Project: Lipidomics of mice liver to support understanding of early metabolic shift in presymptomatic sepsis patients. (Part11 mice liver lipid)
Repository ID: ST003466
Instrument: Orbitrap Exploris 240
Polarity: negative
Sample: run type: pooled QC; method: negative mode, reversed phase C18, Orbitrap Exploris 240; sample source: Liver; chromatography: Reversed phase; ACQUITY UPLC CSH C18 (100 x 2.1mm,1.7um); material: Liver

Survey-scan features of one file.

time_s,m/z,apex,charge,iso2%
32,219.845,8.1e5,-,-
34,248.960,5.5e5,-,-
35,298.943,1.1e7,1,4
39,311.002,9.9e5,1,9
39,281.010,2.3e6,-,-
39,357.008,1.3e6,1,9
43,385.021,1.1e6,1,15
45,355.028,4.9e7,1,10
45,223.028,8.4e6,-,-
45,373.953,4.4e6,1,40
45,532.038,4.2e6,1,30
45,239.060,3.5e6,-,-
45,383.982,3.1e6,1,10
45,503.084,2.9e6,1,26
45,202.079,2.2e6,1,-
45,321.982,1.7e6,1,13
45,405.011,1.4e6,1,15
45,399.035,1.0e6,1,-
45,224.027,1.0e6,1,-
45,225.025,9.4e5,-,-
45,288.936,6.8e5,-,-
45,371.040,6.4e5,1,-
45,203.087,5.3e5,-,-
45,240.059,5.2e5,-,-
46,327.034,7.3e5,1,77
47,363.924,1.7e6,1,74
49,401.034,3.7e6,1,10
49,373.039,5.4e5,1,-
51,317.101,8.3e5,1,-
53,311.169,5.4e5,1,-
53,429.047,1.1e7,1,14
53,447.972,1.6e6,1,46
53,388.155,7.5e5,1,-
53,458.001,7.2e5,1,17
53,437.943,7.1e5,1,77
55,415.032,3.2e6,1,14
55,209.013,5.3e5,-,-
60,612.330,7.4e6,1,7
60,680.318,5.1e5,1,-
62,524.278,5.8e6,1,6
62,588.330,4.6e6,1,7
63,505.045,1.1e6,1,21
64,503.066,1.2e7,1,20
64,564.330,4.6e6,1,6
64,521.991,1.6e6,1,48
64,532.019,1.4e6,1,23
64,552.273,1.4e6,1,-
64,489.014,1.3e6,1,22
64,511.962,6.5e5,1,68
65,500.278,7.9e6,1,6
65,630.236,5.6e5,1,-
67,476.278,7.1e5,1,5
68,528.273,8.2e5,1,8
76,489.051,1.0e6,1,19
80,566.346,1.4e6,1,6
80,503.066,1.8e6,1,22
80,256.955,1.5e6,-,-
80,493.242,7.5e5,-,-
80,221.025,6.2e5,-,-
80,299.002,5.0e5,-,-
81,540.330,9.7e6,1,6
81,206.973,4.4e6,-,-
81,210.950,1.8e6,-,-
81,670.288,6.7e5,1,7
81,608.318,6.6e5,1,-
83,563.033,7.2e5,1,32
85,577.085,2.4e7,1,28
85,596.009,2.6e6,1,61
85,452.278,2.3e6,1,5
85,585.981,1.9e6,1,84
85,573.390,1.2e6,1,9
85,606.038,1.2e6,1,24
85,223.028,1.1e6,-,-
85,202.079,1.1e6,1,-
85,239.060,9.4e5,-,-
85,627.067,8.1e5,1,34
85,993.201,6.2e5,-,-
85,621.092,5.8e5,1,35
85,589.976,5.6e5,1,21
86,566.346,1.4e6,1,5
86,994.202,6.3e5,1,48
89,524.299,7.3e5,1,7
90,478.294,2.9e6,1,5
95,526.351,2.9e6,1,5
97,436.283,1.0e6,1,3
102,462.299,8.5e5,1,5
108,473.074,1.1e6,1,15
114,568.362,6.3e6,1,6
120,659.999,2.3e6,1,81
120,651.103,2.6e7,1,38
120,670.028,2.5e6,1,61
120,202.079,1.8e6,1,-
120,680.057,1.2e6,1,31
120,701.086,9.9e5,1,39
120,1141.239,8.4e5,1,-
120,610.267,6.1e5,1,-
120,1162.163,5.1e5,1,43
120,203.087,5.0e5,-,-
121,480.309,6.2e6,1,5
121,239.060,4.1e6,-,-
121,223.028,2.6e6,-,-
121,313.078,1.9e6,1,15
121,571.111,9.8e5,1,71
121,581.140,8.9e5,1,28
121,933.337,6.5e5,1,48
121,240.058,5.8e5,-,-
121,548.297,5.4e5,1,-
122,327.233,4.4e6,1,3
122,489.207,5.5e5,1,-
123,454.134,6.1e5,1,57
123,445.239,5.5e5,1,-
128,490.111,6.2e5,1,92
130,445.238,4.3e6,1,5
130,667.533,3.7e6,1,10
130,304.914,1.6e6,-,-
130,666.536,8.6e5,-,-
130,417.244,8.6e5,1,6
130,495.221,5.5e5,1,6
131,454.134,1.4e6,1,64
133,303.233,2.1e6,1,3
133,567.088,1.1e6,1,35
140,464.314,7.2e5,1,-
141,577.085,1.4e7,1,28
141,585.981,2.1e6,1,72
141,596.009,1.8e6,1,63
141,549.090,8.2e5,1,39
141,589.976,5.5e5,1,-
141,627.068,5.3e5,1,33
141,497.093,4.1e6,1,59
141,202.079,1.7e6,1,-
141,575.109,1.5e6,1,-
141,811.319,8.1e5,1,28
142,461.116,2.3e7,1,23
142,507.121,1.1e7,1,27
142,465.110,5.4e5,1,-
143,440.074,5.1e5,1,106
145,623.090,7.3e5,1,26
161,465.304,6.2e5,1,-
175,734.018,3.0e6,1,102
175,202.079,2.4e6,1,-
175,744.047,2.3e6,1,76
175,754.076,8.7e5,1,49
175,203.087,6.0e5,-,-
175,725.122,2.2e7,1,46
175,313.078,5.2e6,1,13
175,655.159,2.6e6,1,40
175,645.130,1.4e6,1,77
175,738.013,1.3e6,1,19
175,239.060,9.3e5,-,-
175,1289.277,9.2e5,1,-
175,775.105,7.2e5,1,51
175,1310.201,5.8e5,1,62
181,482.166,1.0e6,1,57
181,473.270,6.5e5,1,5
187,518.142,5.5e5,-,-
189,723.595,5.0e6,1,12
189,722.598,1.2e6,-,-
189,393.277,6.8e5,1,31
189,325.184,6.7e5,1,-
189,311.169,6.3e5,1,4
189,473.270,3.1e6,1,4
189,421.226,7.0e5,1,-
189,457.226,6.3e5,1,8
189,445.275,5.6e5,1,8
189,381.174,5.2e5,1,-
191,482.166,1.2e6,1,68
194,725.123,5.4e5,1,-
196,651.103,7.0e6,1,36
196,445.085,4.8e6,1,23
196,670.028,1.9e6,1,70
196,660.000,9.7e5,1,104
196,571.111,7.8e5,1,64
196,680.057,6.5e5,1,38
207,725.124,9.5e5,1,-
208,727.098,1.5e6,1,47
208,521.083,8.5e5,1,30
224,933.489,5.5e5,1,-
224,799.141,2.0e7,1,56
224,729.178,1.1e7,1,56
224,865.502,6.0e6,1,18
224,313.078,5.4e6,1,13
224,719.149,3.5e6,1,83
224,239.060,3.2e6,-,-
224,202.079,2.9e6,1,-
224,808.037,2.7e6,1,103
224,387.097,2.6e6,1,20
224,818.065,2.4e6,1,81
224,223.028,1.7e6,-,-
224,1437.316,1.0e6,1,95
224,849.123,8.3e5,1,52
224,203.087,7.9e5,-,-
224,1421.264,6.8e5,1,69
224,240.059,5.1e5,-,-
225,828.094,1.0e6,1,56
225,519.103,8.4e5,1,32
225,755.174,5.8e5,1,45
227,725.121,9.1e5,1,49
242,595.101,1.1e6,1,42
243,817.502,2.2e6,1,15
246,799.141,6.6e5,1,55
